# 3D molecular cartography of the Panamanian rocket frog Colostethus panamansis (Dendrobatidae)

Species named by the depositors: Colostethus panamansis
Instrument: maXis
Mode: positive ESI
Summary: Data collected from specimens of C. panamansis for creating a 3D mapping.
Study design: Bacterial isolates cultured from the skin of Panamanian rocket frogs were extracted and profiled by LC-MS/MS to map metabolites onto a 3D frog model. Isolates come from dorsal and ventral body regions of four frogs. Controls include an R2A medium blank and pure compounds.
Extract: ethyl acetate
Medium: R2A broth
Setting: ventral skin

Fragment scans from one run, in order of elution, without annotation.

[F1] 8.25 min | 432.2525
109.040 <0.050>
115.126 <0.059>
125.075 <0.039>
137.071 <0.300>
164.055 <0.044>
182.128 <0.252>
185.083 <0.047>
221.116 <0.041>
249.162 <0.191>
259.088 <0.050>
263.042 <0.045>
287.885 <0.040>
306.120 <0.052>
325.175 <0.041>
328.067 <0.041>
387.197 <0.096>
388.182 <0.042>
432.251 <1.000>

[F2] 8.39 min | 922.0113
179.114 <0.058>
210.114 <0.060>
249.116 <0.158>
252.143 <0.056>
349.115 <0.061>
431.172 <0.056>
470.951 <0.060>
587.954 <0.064>
589.097 <0.054>
593.992 <0.093>
613.469 <0.067>
627.669 <0.067>
635.039 <0.058>
647.054 <0.056>
669.204 <0.071>
676.115 <0.067>
790.876 <0.054>
922.017 <1.000>

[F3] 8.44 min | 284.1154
103.057 <0.109>
104.055 <0.105>
107.048 <0.098>
114.092 <0.092>
121.068 <0.145>
123.049 <0.089>
136.063 <1.000>
137.059 <0.092>
148.068 <0.097>
188.955 <0.093>
203.966 <0.084>
207.957 <0.087>
227.134 <0.147>
237.080 <0.081>
251.010 <0.085>
259.946 <0.087>
263.909 <0.134>
284.115 <0.482>

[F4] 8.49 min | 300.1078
103.053 <0.107>
107.054 <0.081>
110.036 <0.039>
131.050 <0.146>
135.027 <0.039>
144.045 <0.039>
152.057 <1.000>
153.059 <0.098>
168.926 <0.038>
215.123 <0.046>
219.070 <0.050>
221.024 <0.045>
225.085 <0.038>
238.986 <0.105>
256.144 <0.042>
256.999 <0.099>
281.139 <0.043>
300.107 <0.165>

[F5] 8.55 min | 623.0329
287.949 <0.047>
289.942 <0.080>
329.958 <0.044>
331.953 <0.152>
351.959 <0.097>
353.953 <0.058>
373.966 <0.048>
393.970 <0.248>
413.976 <0.120>
415.972 <0.145>
455.987 <0.185>
457.985 <0.079>
475.993 <0.186>
477.989 <0.410>
540.006 <0.972>
541.008 <0.127>
558.018 <0.309>
623.031 <1.000>

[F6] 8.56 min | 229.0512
98.061 <0.052>
116.952 <0.027>
122.106 <0.018>
125.071 <0.191>
126.083 <0.018>
142.110 <0.020>
145.075 <0.018>
153.058 <0.022>
153.103 <0.084>
166.947 <0.017>
171.087 <0.022>
181.098 <1.000>
182.099 <0.167>
192.973 <0.016>
194.934 <0.025>
203.939 <0.037>
207.929 <0.021>
213.123 <0.016>

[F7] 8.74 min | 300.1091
101.988 <0.050>
103.056 <0.372>
106.073 <0.048>
107.049 <0.126>
109.067 <0.042>
125.061 <0.040>
131.050 <0.198>
152.055 <1.000>
153.060 <0.109>
159.123 <0.047>
164.064 <0.040>
196.132 <0.081>
220.987 <0.045>
227.988 <0.045>
241.026 <0.046>
245.014 <0.041>
246.123 <0.051>
300.111 <0.439>

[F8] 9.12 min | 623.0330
269.939 <0.050>
287.948 <0.047>
289.945 <0.072>
290.926 <0.079>
331.954 <0.135>
351.962 <0.099>
353.950 <0.048>
393.971 <0.233>
413.976 <0.195>
415.974 <0.136>
455.989 <0.187>
457.983 <0.073>
475.995 <0.243>
477.989 <0.405>
540.006 <0.981>
541.011 <0.123>
558.016 <0.333>
623.033 <1.000>

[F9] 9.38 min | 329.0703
105.002 <0.065>
169.015 <0.138>
173.012 <0.040>
175.005 <0.086>
187.030 <0.175>
187.106 <0.040>
193.019 <0.191>
193.987 <0.056>
197.019 <0.041>
205.042 <0.203>
211.027 <0.182>
213.061 <0.131>
215.024 <0.093>
225.979 <0.077>
227.973 <0.047>
229.038 <1.000>
247.052 <0.125>
329.069 <0.244>

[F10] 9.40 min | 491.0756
147.054 <0.059>
181.023 <0.283>
182.027 <0.099>
184.089 <0.077>
205.046 <0.085>
235.096 <0.055>
249.100 <0.055>
254.761 <0.066>
265.121 <0.060>
278.104 <0.088>
318.007 <0.069>
365.108 <0.065>
369.287 <0.057>
432.229 <0.073>
444.352 <1.000>
445.343 <0.230>
446.359 <0.056>
489.413 <0.389>

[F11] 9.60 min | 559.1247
123.083 <0.087>
169.011 <0.089>
190.057 <0.105>
205.018 <0.074>
211.034 <0.129>
211.139 <0.097>
227.002 <0.285>
245.007 <0.569>
253.096 <0.083>
263.020 <1.000>
271.000 <0.078>
281.031 <0.355>
332.075 <0.077>
347.058 <0.132>
393.061 <0.625>
394.076 <0.127>
411.067 <0.112>
412.063 <0.099>

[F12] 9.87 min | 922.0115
111.042 <0.068>
195.074 <0.068>
283.151 <0.081>
302.300 <0.075>
328.062 <0.101>
336.841 <0.069>
345.969 <0.065>
359.337 <0.064>
468.862 <0.066>
522.985 <0.065>
546.064 <0.065>
622.042 <0.085>
644.031 <0.081>
646.630 <0.082>
671.869 <0.073>
699.359 <0.075>
920.503 <0.073>
922.013 <1.000>

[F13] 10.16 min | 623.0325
287.948 <0.044>
289.944 <0.034>
309.953 <0.046>
331.953 <0.099>
351.958 <0.071>
393.970 <0.179>
413.980 <0.073>
415.971 <0.101>
455.986 <0.146>
457.983 <0.050>
475.992 <0.198>
477.990 <0.290>
478.990 <0.035>
540.006 <0.724>
541.012 <0.099>
558.017 <0.248>
559.017 <0.034>
623.033 <1.000>

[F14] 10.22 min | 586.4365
122.037 <0.013>
123.116 <0.014>
127.081 <0.016>
134.025 <0.012>
163.148 <0.021>
163.165 <0.015>
176.068 <0.013>
178.135 <0.013>
209.195 <0.015>
235.123 <0.584>
236.125 <0.044>
253.120 <0.013>
272.132 <0.014>
293.130 <0.012>
305.153 <0.013>
558.008 <0.012>
584.430 <0.015>
586.437 <1.000>

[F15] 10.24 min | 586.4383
107.088 <0.028>
109.097 <0.040>
114.089 <0.023>
121.103 <0.025>
171.146 <0.024>
190.973 <0.023>
223.080 <0.025>
233.101 <0.030>
235.089 <0.036>
235.124 <0.623>
236.127 <0.115>
237.134 <0.068>
255.120 <0.035>
275.163 <0.027>
284.121 <0.024>
310.176 <0.026>
378.886 <0.032>
586.439 <1.000>

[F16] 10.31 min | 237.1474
95.072 <0.048>
108.079 <0.047>
117.072 <0.049>
119.090 <0.130>
122.093 <0.038>
129.066 <0.046>
135.043 <0.039>
136.113 <0.080>
148.076 <0.141>
150.110 <0.037>
158.964 <0.045>
178.122 <1.000>
179.126 <0.169>
179.160 <0.036>
189.110 <0.034>
196.134 <0.039>

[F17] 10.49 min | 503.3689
107.085 <0.053>
110.146 <0.056>
117.070 <0.068>
117.091 <0.048>
119.126 <0.058>
152.057 <1.000>
153.046 <0.066>
175.035 <0.045>
184.896 <0.047>
295.129 <0.050>
321.016 <0.051>
437.197 <0.058>
458.343 <0.046>
461.281 <0.059>
486.343 <0.530>
487.330 <0.053>
487.364 <0.050>
503.372 <0.240>

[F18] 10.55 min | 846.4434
99.046 <0.017>
107.088 <0.025>
119.086 <0.490>
120.086 <0.038>
129.055 <0.037>
133.066 <0.044>
135.059 <0.022>
135.080 <0.182>
274.155 <0.015>
281.135 <0.145>
282.138 <0.056>
296.119 <0.018>
343.042 <0.016>
415.213 <0.397>
416.216 <0.072>
417.212 <0.031>
437.192 <1.000>
438.194 <0.068>

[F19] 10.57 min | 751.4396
209.074 <0.033>
229.159 <0.027>
335.213 <0.042>
337.160 <0.038>
339.136 <0.024>
351.206 <0.029>
369.225 <0.027>
377.202 <0.026>
398.087 <0.025>
437.141 <0.036>
437.193 <1.000>
437.296 <0.028>
438.194 <0.310>
439.197 <0.038>
535.155 <0.026>
568.235 <0.027>
659.274 <0.026>
749.268 <0.085>

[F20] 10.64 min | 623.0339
269.938 <0.057>
289.945 <0.102>
331.953 <0.147>
351.963 <0.111>
353.954 <0.068>
373.964 <0.055>
393.970 <0.217>
413.976 <0.151>
415.970 <0.147>
455.987 <0.201>
457.982 <0.089>
475.992 <0.219>
477.991 <0.367>
478.990 <0.060>
540.006 <0.972>
541.009 <0.116>
558.016 <0.308>
623.033 <1.000>

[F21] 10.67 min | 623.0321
125.992 <0.061>
267.942 <0.050>
289.945 <0.055>
331.954 <0.113>
351.959 <0.085>
393.971 <0.164>
395.964 <0.052>
413.975 <0.139>
415.973 <0.153>
455.988 <0.204>
457.987 <0.069>
475.994 <0.249>
477.991 <0.288>
478.986 <0.055>
540.006 <0.883>
541.013 <0.093>
558.015 <0.288>
623.032 <1.000>

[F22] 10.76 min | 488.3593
95.090 <0.052>
99.083 <0.045>
108.089 <0.047>
115.966 <0.046>
120.080 <0.064>
127.112 <0.044>
128.119 <0.059>
137.046 <1.000>
138.049 <0.085>
175.152 <0.041>
230.976 <0.038>
257.152 <0.043>
443.358 <0.053>
444.345 <0.093>
446.338 <0.067>
471.332 <0.315>
472.343 <0.168>
488.357 <0.106>

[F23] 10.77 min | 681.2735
200.102 <0.055>
231.021 <0.071>
235.127 <0.072>
253.139 <0.060>
302.939 <0.052>
303.119 <0.083>
347.215 <0.056>
367.176 <0.080>
455.188 <0.053>
529.327 <0.075>
539.981 <0.057>
545.266 <0.069>
589.264 <0.077>
591.285 <0.113>
635.269 <0.085>
679.138 <0.052>
679.462 <0.065>
681.277 <1.000>

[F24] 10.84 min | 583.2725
115.011 <0.049>
160.014 <0.045>
165.053 <0.044>
171.996 <0.043>
201.039 <0.044>
210.087 <0.043>
210.144 <0.050>
213.177 <0.046>
219.081 <0.047>
241.142 <0.048>
311.128 <0.042>
337.231 <0.055>
410.322 <0.041>
507.062 <0.060>
537.280 <0.048>
558.022 <0.151>
581.141 <0.042>
583.271 <1.000>

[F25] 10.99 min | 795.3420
111.041 <0.041>
137.059 <0.090>
163.069 <0.048>
167.977 <0.043>
215.066 <0.052>
279.148 <0.042>
301.128 <0.056>
327.287 <0.044>
361.234 <0.045>
453.328 <0.044>
479.236 <0.060>
489.385 <0.044>
545.274 <0.043>
576.264 <0.045>
657.321 <0.044>
705.351 <0.136>
740.068 <0.043>
795.342 <1.000>

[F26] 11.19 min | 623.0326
267.943 <0.066>
269.940 <0.070>
289.943 <0.104>
329.954 <0.056>
331.954 <0.088>
333.948 <0.059>
351.958 <0.112>
393.972 <0.245>
411.980 <0.068>
413.973 <0.140>
415.974 <0.112>
455.986 <0.222>
475.995 <0.176>
477.987 <0.319>
540.005 <0.872>
541.006 <0.085>
558.017 <0.325>
623.032 <1.000>

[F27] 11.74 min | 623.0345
269.939 <0.058>
289.942 <0.087>
331.954 <0.164>
349.969 <0.059>
351.957 <0.109>
352.946 <0.062>
373.954 <0.061>
393.968 <0.323>
413.975 <0.173>
415.972 <0.144>
455.986 <0.172>
457.990 <0.056>
475.995 <0.216>
477.987 <0.386>
540.005 <0.881>
541.009 <0.114>
558.016 <0.228>
623.031 <1.000>

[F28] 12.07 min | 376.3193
95.089 <0.102>
107.069 <0.056>
109.064 <0.123>
123.081 <0.057>
126.062 <0.060>
137.134 <0.060>
148.072 <0.076>
161.133 <0.060>
164.998 <0.062>
192.116 <0.064>
208.999 <0.068>
212.986 <0.075>
223.095 <0.074>
273.067 <0.097>
333.161 <0.076>
374.220 <0.061>
374.313 <0.194>
376.320 <1.000>

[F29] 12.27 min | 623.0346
125.993 <0.063>
245.940 <0.090>
288.934 <0.068>
289.946 <0.097>
311.258 <0.091>
331.952 <0.073>
351.962 <0.064>
393.971 <0.149>
413.975 <0.162>
415.967 <0.085>
455.986 <0.216>
475.992 <0.146>
477.993 <0.349>
540.006 <0.917>
541.012 <0.075>
558.021 <0.267>
621.411 <0.076>
623.031 <1.000>

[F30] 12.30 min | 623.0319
289.953 <0.079>
290.926 <0.051>
311.948 <0.052>
329.949 <0.053>
331.953 <0.082>
351.962 <0.043>
393.969 <0.154>
395.967 <0.062>
411.976 <0.049>
413.977 <0.074>
434.969 <0.042>
455.989 <0.151>
475.994 <0.224>
477.992 <0.356>
540.005 <0.914>
541.006 <0.082>
558.019 <0.174>
623.030 <1.000>

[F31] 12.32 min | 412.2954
109.104 <0.027>
121.102 <0.029>
149.099 <0.021>
195.093 <0.022>
232.134 <0.021>
237.112 <0.031>
241.162 <0.021>
249.155 <0.040>
297.068 <0.023>
301.101 <0.022>
336.250 <0.026>
365.207 <0.044>
369.087 <0.020>
376.247 <0.027>
376.319 <1.000>
376.405 <0.025>
377.285 <0.028>
377.323 <0.235>

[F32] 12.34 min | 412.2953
123.039 <0.025>
141.128 <0.020>
176.014 <0.020>
186.857 <0.019>
193.086 <0.025>
195.089 <0.019>
211.083 <0.025>
219.062 <0.029>
237.099 <0.019>
238.110 <0.019>
245.063 <0.020>
291.166 <0.021>
350.196 <0.023>
359.039 <0.023>
376.319 <1.000>
377.319 <0.117>
377.377 <0.020>
410.312 <0.024>

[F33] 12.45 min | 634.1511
167.056 <0.126>
223.060 <0.179>
224.066 <0.134>
225.043 <0.158>
225.062 <0.137>
227.044 <0.248>
287.004 <0.227>
299.062 <0.111>
300.064 <0.171>
301.063 <0.264>
302.061 <0.116>
355.067 <0.117>
356.070 <0.236>
357.070 <0.433>
358.070 <0.258>
359.065 <0.182>
361.023 <0.134>
634.150 <1.000>

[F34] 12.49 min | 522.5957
96.059 <0.058>
112.120 <0.045>
123.046 <0.062>
177.130 <0.048>
219.156 <0.035>
221.081 <0.044>
230.147 <0.042>
265.114 <0.047>
299.352 <0.036>
321.248 <0.065>
349.342 <0.048>
355.182 <0.038>
375.327 <0.033>
399.248 <0.046>
439.120 <0.050>
520.373 <0.035>
520.482 <0.040>
522.596 <1.000>

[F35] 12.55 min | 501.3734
109.103 <0.073>
123.036 <0.117>
174.968 <0.090>
193.087 <0.087>
197.075 <0.067>
207.099 <0.109>
211.029 <0.071>
221.183 <0.070>
247.009 <0.115>
437.235 <0.068>
439.358 <0.068>
445.351 <0.075>
455.249 <0.070>
461.262 <0.101>
484.432 <0.077>
499.239 <0.084>
499.295 <0.127>
501.373 <1.000>

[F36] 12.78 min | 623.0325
329.954 <0.119>
351.962 <0.177>
353.952 <0.103>
373.962 <0.089>
393.967 <0.222>
413.975 <0.119>
415.976 <0.122>
455.990 <0.133>
456.976 <0.085>
457.981 <0.082>
477.990 <0.299>
478.979 <0.135>
540.007 <0.793>
541.009 <0.099>
558.017 <0.372>
621.305 <0.098>
621.427 <0.097>
623.033 <1.000>

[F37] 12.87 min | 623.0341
125.999 <0.058>
209.073 <0.055>
331.936 <0.108>
331.959 <0.136>
351.962 <0.094>
393.977 <0.134>
413.980 <0.068>
415.969 <0.121>
455.978 <0.078>
475.995 <0.115>
477.990 <0.138>
478.996 <0.120>
540.003 <0.634>
540.999 <0.113>
558.018 <0.224>
621.395 <0.054>
621.421 <0.060>
623.034 <1.000>

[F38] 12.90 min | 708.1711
223.065 <0.082>
225.060 <0.113>
299.069 <0.148>
301.060 <0.153>
355.069 <0.153>
356.069 <0.316>
357.068 <0.379>
358.069 <0.242>
359.063 <0.100>
361.023 <0.129>
371.099 <0.085>
372.101 <0.096>
373.098 <0.194>
374.098 <0.153>
430.094 <0.083>
431.086 <0.186>
432.086 <0.126>
708.169 <1.000>

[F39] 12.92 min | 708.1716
223.063 <0.338>
225.059 <0.142>
285.012 <0.115>
299.063 <0.178>
300.061 <0.158>
301.059 <0.320>
355.069 <0.179>
356.071 <0.321>
357.069 <0.478>
358.068 <0.293>
359.030 <0.162>
360.029 <0.140>
361.024 <0.215>
362.027 <0.136>
371.099 <0.117>
431.087 <0.181>
432.083 <0.132>
708.168 <1.000>

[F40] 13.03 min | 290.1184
104.989 <0.054>
111.081 <0.065>
134.096 <0.080>
144.057 <0.092>
157.064 <0.315>
162.092 <0.109>
167.077 <0.056>
176.104 <0.064>
184.077 <0.057>
191.121 <0.065>
192.114 <0.077>
212.070 <0.297>
219.153 <0.059>
230.081 <0.559>
237.121 <0.078>
247.147 <0.272>
263.129 <0.060>
290.120 <1.000>

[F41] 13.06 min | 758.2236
167.054 <0.375>
221.082 <0.156>
225.043 <0.233>
239.096 <0.615>
281.055 <0.172>
299.062 <1.000>
300.063 <0.278>
341.016 <0.145>
344.976 <0.130>
355.070 <0.236>
359.026 <0.564>
360.026 <0.116>
361.036 <0.125>
415.036 <0.301>
416.035 <0.149>
417.029 <0.139>
429.083 <0.162>
503.109 <0.354>

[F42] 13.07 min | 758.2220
149.043 <0.196>
167.058 <0.408>
225.042 <0.237>
239.094 <0.660>
240.090 <0.112>
281.047 <0.309>
299.061 <1.000>
300.063 <0.250>
301.057 <0.152>
341.020 <0.194>
344.979 <0.197>
355.072 <0.260>
356.067 <0.159>
359.032 <0.467>
360.029 <0.229>
415.037 <0.286>
417.035 <0.170>
429.088 <0.212>

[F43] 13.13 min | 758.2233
149.047 <0.139>
167.055 <0.422>
225.042 <0.293>
239.095 <0.480>
281.050 <0.275>
299.061 <1.000>
300.060 <0.221>
341.017 <0.117>
344.973 <0.146>
355.072 <0.281>
359.026 <0.583>
360.029 <0.187>
361.026 <0.130>
415.037 <0.379>
416.036 <0.120>
429.088 <0.236>
430.087 <0.118>
503.105 <0.167>

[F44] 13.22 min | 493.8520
127.079 <0.373>
133.086 <0.613>
146.092 <0.321>
167.090 <0.292>
177.112 <1.000>
188.100 <0.307>
199.091 <0.287>
204.084 <0.330>
234.122 <0.312>
273.014 <0.330>
289.174 <0.278>
316.997 <0.324>
349.160 <0.327>
403.189 <0.315>
419.226 <0.430>
433.271 <0.384>
481.258 <0.404>
491.291 <0.430>

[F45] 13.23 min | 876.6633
102.069 <0.097>
133.086 <0.463>
134.091 <0.101>
159.101 <0.131>
175.092 <0.099>
177.114 <0.598>
217.110 <0.118>
221.139 <0.194>
225.253 <0.140>
239.149 <0.126>
265.166 <0.215>
269.274 <0.105>
313.313 <0.204>
357.335 <0.279>
698.153 <0.089>
859.656 <0.216>
860.634 <0.105>
876.662 <1.000>

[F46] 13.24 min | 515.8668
131.071 <0.229>
133.086 <1.000>
134.018 <0.171>
134.092 <0.252>
175.100 <0.246>
177.121 <0.267>
188.106 <0.192>
196.070 <0.218>
237.106 <0.185>
253.104 <0.171>
283.175 <0.368>
289.162 <0.169>
297.128 <0.225>
333.190 <0.255>
377.226 <0.291>
401.228 <0.210>
481.269 <0.199>
485.347 <0.211>

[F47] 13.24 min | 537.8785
102.070 <0.213>
117.091 <0.274>
124.084 <0.170>
133.087 <0.805>
144.076 <0.221>
177.112 <0.415>
188.103 <0.282>
221.134 <0.312>
281.295 <0.247>
282.279 <1.000>
283.025 <0.155>
283.178 <0.225>
289.157 <0.216>
299.322 <0.209>
327.201 <0.170>
333.184 <0.275>
377.214 <0.326>
441.321 <0.158>

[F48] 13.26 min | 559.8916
133.087 <1.000>
144.076 <0.419>
166.089 <0.267>
175.094 <0.212>
177.112 <0.597>
221.142 <0.252>
265.163 <0.146>
283.173 <0.419>
289.158 <0.169>
322.243 <0.190>
333.187 <0.260>
357.328 <0.152>
371.233 <0.162>
377.215 <0.292>
421.240 <0.155>
441.315 <0.180>
525.289 <0.218>
557.418 <0.149>

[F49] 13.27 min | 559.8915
117.094 <0.175>
133.085 <0.736>
144.077 <0.314>
177.112 <1.000>
188.099 <0.195>
221.137 <0.216>
232.128 <0.134>
239.146 <0.122>
254.144 <0.148>
283.173 <0.245>
289.162 <0.144>
313.312 <0.146>
317.002 <0.121>
331.170 <0.127>
333.191 <0.264>
377.219 <0.276>
421.242 <0.128>
479.251 <0.127>

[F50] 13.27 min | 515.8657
97.102 <0.257>
133.086 <0.868>
136.093 <0.274>
155.100 <0.272>
166.090 <0.404>
169.088 <0.252>
177.113 <1.000>
193.081 <0.334>
199.089 <0.252>
263.044 <0.296>
283.177 <0.692>
333.196 <0.659>
375.201 <0.281>
377.207 <0.363>
419.224 <0.353>
421.238 <0.721>
513.375 <0.243>
513.424 <0.315>

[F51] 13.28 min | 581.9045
102.069 <0.206>
117.090 <0.274>
131.071 <0.203>
133.084 <0.734>
144.077 <0.222>
177.112 <1.000>
188.103 <0.204>
199.125 <0.194>
210.119 <0.203>
225.259 <0.124>
282.286 <0.149>
283.174 <0.354>
316.993 <0.341>
327.202 <0.167>
331.171 <0.119>
333.187 <0.137>
377.212 <0.150>
567.293 <0.127>

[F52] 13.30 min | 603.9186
117.093 <0.165>
133.084 <1.000>
144.077 <0.253>
166.091 <0.295>
177.113 <0.746>
188.103 <0.545>
221.139 <0.425>
251.124 <0.246>
283.174 <0.358>
284.176 <0.173>
307.149 <0.175>
327.196 <0.308>
377.213 <0.490>
413.285 <0.281>
421.248 <0.264>
429.284 <0.189>
501.356 <0.186>
601.524 <0.362>

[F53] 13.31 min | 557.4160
113.063 <0.208>
117.089 <0.260>
133.086 <1.000>
175.099 <0.258>
177.115 <0.411>
195.101 <0.316>
197.079 <0.212>
221.139 <0.306>
283.176 <0.409>
289.158 <0.215>
293.140 <0.224>
305.159 <0.229>
316.998 <0.271>
333.190 <0.600>
377.211 <0.267>
421.240 <0.586>
429.289 <0.216>
471.331 <0.248>

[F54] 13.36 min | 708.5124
383.147 <0.038>
439.201 <0.133>
440.206 <0.064>
495.208 <0.039>
495.264 <0.762>
496.267 <0.222>
551.329 <1.000>
552.334 <0.354>
553.332 <0.076>
607.390 <0.962>
608.398 <0.336>
609.408 <0.088>
647.430 <0.039>
650.413 <0.057>
663.453 <0.800>
664.460 <0.318>
665.463 <0.086>
687.455 <0.038>

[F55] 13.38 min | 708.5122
439.204 <0.127>
440.210 <0.080>
495.266 <1.000>
496.274 <0.281>
551.250 <0.046>
551.326 <0.865>
552.335 <0.477>
553.349 <0.039>
589.542 <0.030>
607.392 <0.843>
608.393 <0.411>
609.396 <0.072>
610.392 <0.051>
628.407 <0.030>
663.453 <0.456>
664.455 <0.269>
665.472 <0.083>
708.514 <0.109>

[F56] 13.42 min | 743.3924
137.055 <0.035>
137.102 <0.045>
239.095 <0.037>
243.148 <0.036>
251.028 <0.032>
253.102 <0.036>
296.161 <0.031>
299.059 <0.051>
312.779 <0.035>
359.021 <0.034>
583.378 <0.033>
597.292 <0.040>
598.284 <0.032>
685.305 <0.036>
685.431 <1.000>
686.436 <0.414>
687.436 <0.104>
716.449 <0.051>

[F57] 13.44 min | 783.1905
124.088 <0.163>
223.066 <0.079>
224.068 <0.077>
287.007 <0.078>
299.064 <0.103>
301.061 <0.098>
302.056 <0.074>
305.019 <0.071>
355.071 <0.120>
356.069 <0.153>
357.067 <0.396>
358.070 <0.208>
359.070 <0.082>
360.031 <0.086>
361.028 <0.108>
362.023 <0.079>
781.187 <1.000>
783.183 <0.844>

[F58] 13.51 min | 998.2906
167.053 <0.080>
223.063 <0.186>
281.048 <0.129>
285.007 <0.105>
299.065 <0.229>
341.019 <0.096>
355.071 <1.000>
356.070 <0.262>
357.069 <0.241>
359.027 <0.245>
360.024 <0.143>
371.100 <0.437>
372.100 <0.181>
373.082 <0.127>
415.037 <0.087>
429.088 <0.337>
430.088 <0.142>
445.120 <0.148>

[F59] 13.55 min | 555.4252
106.061 <0.064>
132.986 <0.083>
133.088 <0.088>
143.110 <0.068>
167.057 <0.082>
181.080 <0.068>
221.122 <0.062>
299.062 <0.112>
315.191 <0.065>
350.171 <0.080>
379.145 <0.061>
389.112 <0.062>
393.224 <0.063>
417.027 <0.064>
530.342 <0.067>
552.638 <0.075>
553.340 <0.064>
555.425 <1.000>

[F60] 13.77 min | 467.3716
113.059 <0.061>
118.088 <0.064>
123.044 <0.089>
137.059 <0.081>
179.105 <0.109>
181.085 <0.062>
183.062 <0.064>
207.096 <0.088>
208.134 <0.056>
227.033 <0.058>
256.270 <0.081>
258.033 <0.055>
349.211 <0.063>
382.171 <0.059>
421.365 <0.066>
423.201 <0.079>
465.208 <0.062>
467.371 <1.000>

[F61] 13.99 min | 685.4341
96.060 <0.055>
123.048 <0.059>
169.085 <0.065>
181.081 <0.093>
216.923 <0.062>
218.085 <0.067>
226.947 <0.061>
251.025 <0.055>
293.143 <0.061>
319.073 <0.060>
342.025 <0.071>
359.037 <0.068>
421.197 <0.075>
499.360 <0.095>
620.990 <0.057>
665.469 <0.055>
683.633 <0.055>
685.431 <1.000>

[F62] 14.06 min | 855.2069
167.055 <0.061>
216.924 <0.066>
285.009 <0.073>
286.020 <0.055>
299.063 <0.120>
300.060 <0.061>
355.068 <0.294>
356.068 <0.124>
357.067 <0.181>
358.061 <0.084>
359.027 <0.070>
360.031 <0.083>
361.026 <0.068>
371.096 <0.115>
373.086 <0.061>
429.081 <0.084>
430.085 <0.061>
855.204 <1.000>

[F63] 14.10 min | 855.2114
200.947 <0.056>
216.108 <0.048>
216.919 <0.123>
224.064 <0.044>
226.955 <0.132>
296.995 <0.044>
299.068 <0.098>
341.011 <0.053>
352.889 <0.046>
355.081 <0.056>
356.070 <0.081>
357.068 <0.120>
358.067 <0.047>
359.037 <0.069>
374.086 <0.047>
400.828 <0.062>
852.519 <0.047>
855.207 <1.000>

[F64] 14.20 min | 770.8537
158.964 <0.161>
226.952 <1.000>
227.955 <0.044>
294.939 <0.042>
362.927 <0.224>
363.930 <0.012>
430.913 <0.150>
431.925 <0.012>
498.900 <0.031>
499.898 <0.010>
566.900 <0.015>

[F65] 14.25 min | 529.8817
133.086 <0.997>
144.079 <0.312>
175.090 <0.200>
177.111 <1.000>
188.104 <0.285>
200.857 <0.201>
208.893 <0.290>
221.140 <0.230>
243.127 <0.208>
283.183 <0.576>
289.161 <0.346>
333.191 <0.354>
375.206 <0.223>
377.217 <0.258>
421.239 <0.507>
481.266 <0.460>
525.289 <0.621>
528.371 <0.221>

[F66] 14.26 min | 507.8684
102.063 <0.300>
109.029 <0.277>
133.085 <1.000>
177.112 <0.898>
216.913 <0.322>
226.956 <0.287>
254.243 <0.287>
275.083 <0.289>
283.177 <0.508>
292.232 <0.277>
333.180 <0.574>
373.204 <0.279>
421.241 <0.546>
425.355 <0.340>
437.226 <0.429>
444.341 <0.411>
446.338 <0.315>
481.267 <0.513>

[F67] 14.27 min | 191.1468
104.078 <0.235>
108.087 <0.416>
111.040 <0.252>
114.055 <0.258>
122.096 <0.230>
123.098 <0.252>
124.076 <0.288>
126.090 <1.000>
129.100 <0.360>
141.079 <0.773>
146.092 <0.982>
148.075 <0.271>
149.058 <0.472>
151.076 <0.250>
155.118 <0.263>
162.075 <0.237>
165.107 <0.255>
189.118 <0.475>

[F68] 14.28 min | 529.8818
133.085 <1.000>
177.111 <0.326>
188.111 <0.217>
221.139 <0.263>
334.190 <0.113>
377.211 <0.324>
378.209 <0.124>
399.282 <0.192>
403.202 <0.117>
403.272 <0.123>
419.220 <0.135>
421.227 <0.113>
456.342 <0.127>
481.259 <0.245>
482.480 <0.113>
483.358 <0.184>
525.287 <0.325>
528.270 <0.122>

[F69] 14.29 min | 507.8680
117.089 <0.360>
133.083 <0.648>
135.102 <0.559>
137.059 <0.397>
156.076 <0.413>
169.123 <0.542>
177.115 <0.814>
221.139 <0.364>
279.210 <0.385>
305.115 <0.393>
327.195 <0.364>
334.178 <0.555>
377.218 <0.773>
462.269 <0.393>
481.266 <0.919>
485.877 <0.360>
505.386 <1.000>
506.353 <0.373>

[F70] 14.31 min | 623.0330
269.936 <0.083>
289.940 <0.055>
291.941 <0.054>
331.957 <0.074>
351.959 <0.103>
393.970 <0.245>
413.975 <0.109>
414.961 <0.053>
415.976 <0.127>
455.987 <0.233>
457.990 <0.065>
475.992 <0.186>
477.989 <0.295>
540.008 <0.852>
541.011 <0.144>
558.018 <0.368>
559.024 <0.052>
623.032 <1.000>

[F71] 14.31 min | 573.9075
133.087 <1.000>
144.078 <0.425>
175.098 <0.444>
177.113 <0.701>
183.213 <0.299>
221.135 <0.422>
277.173 <0.288>
320.957 <0.311>
331.172 <0.356>
333.188 <0.291>
353.210 <0.464>
373.178 <0.308>
377.214 <0.396>
460.657 <0.405>
463.316 <0.291>
523.565 <0.299>
525.273 <0.291>
569.310 <0.504>

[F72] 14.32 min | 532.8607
103.122 <0.056>
145.080 <0.074>
166.088 <0.055>
174.089 <0.048>
206.908 <0.042>
222.143 <0.050>
236.997 <0.042>
261.907 <0.045>
263.024 <0.042>
331.030 <0.046>
338.012 <0.054>
367.229 <0.044>
384.890 <0.043>
391.160 <0.045>
431.057 <0.044>
455.326 <0.047>
515.305 <0.046>
532.860 <1.000>

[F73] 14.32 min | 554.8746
96.922 <0.048>
99.030 <0.048>
119.117 <0.078>
133.087 <0.149>
144.078 <0.051>
166.093 <0.045>
176.100 <0.036>
177.116 <0.051>
205.048 <0.040>
278.133 <0.036>
296.033 <0.043>
327.207 <0.046>
377.209 <0.061>
405.914 <0.035>
419.223 <0.049>
431.338 <0.039>
525.297 <0.053>
554.874 <1.000>

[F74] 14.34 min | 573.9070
133.085 <1.000>
166.090 <0.545>
167.979 <0.242>
175.097 <0.208>
177.115 <0.715>
210.116 <0.427>
221.135 <0.217>
253.896 <0.259>
333.168 <0.246>
337.185 <0.227>
347.851 <0.227>
362.927 <0.225>
377.226 <0.520>
421.238 <0.388>
453.057 <0.206>
459.304 <0.219>
459.973 <0.202>
569.321 <0.357>
